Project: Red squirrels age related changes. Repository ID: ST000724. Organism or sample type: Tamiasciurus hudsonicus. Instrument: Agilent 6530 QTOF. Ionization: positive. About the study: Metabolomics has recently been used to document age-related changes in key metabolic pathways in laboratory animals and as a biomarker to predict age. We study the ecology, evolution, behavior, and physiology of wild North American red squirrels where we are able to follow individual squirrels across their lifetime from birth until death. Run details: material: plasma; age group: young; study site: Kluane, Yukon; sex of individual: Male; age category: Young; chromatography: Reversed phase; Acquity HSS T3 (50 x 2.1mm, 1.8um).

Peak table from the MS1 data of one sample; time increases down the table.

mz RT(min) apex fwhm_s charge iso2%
324.202 22.57 5.2e3 3 - -
463.335 22.57 5.0e3 3 - -
328.150 22.57 4.8e3 3 - -
419.767 22.57 4.1e3 4 - -
491.335 22.57 3.8e3 3 - -
663.453 22.57 3.8e3 6 - -
688.419 22.57 3.7e3 4 - -
339.150 22.57 3.7e3 2 - -
461.318 22.57 3.3e3 2 - -
481.311 22.57 3.3e3 3 - -
449.330 22.57 2.8e3 5 - -
261.221 22.58 1.5e4 3 1 -
338.274 22.58 3.4e3 7 - -
722.566 22.58 2.6e3 6 - -
555.343 22.59 6.2e3 4 2 -
846.556 22.59 5.0e3 2 - -
840.543 22.59 4.2e3 3 - -
858.519 22.59 4.2e3 3 1 -
693.446 22.59 3.4e3 4 - -
564.329 22.59 3.2e3 7 2 -
486.299 22.60 6.2e3 3 - -
604.314 22.60 6.2e3 6 - -
563.340 22.60 3.4e3 3 - -
564.337 22.60 2.6e3 7 - -
552.331 22.61 1.4e4 3 2 -
290.649 22.61 1.1e4 4 - -
805.024 22.61 9.5e3 2 1 -
808.033 22.61 9.5e3 2 2 -
289.649 22.61 7.2e3 3 - -
551.333 22.61 6.0e3 3 - -
608.328 22.61 5.7e3 3 1 -
240.101 22.61 5.3e3 3 - -
429.335 22.61 5.3e3 3 - -
553.832 22.61 3.7e3 3 - -
814.513 22.61 3.6e3 3 2 -
626.308 22.61 3.5e3 3 - -
184.073 22.61 2.7e3 2 - -
544.845 22.61 2.7e3 2 - -
987.674 22.61 2.7e3 2 - -
504.313 22.62 1.2e4 3 - -
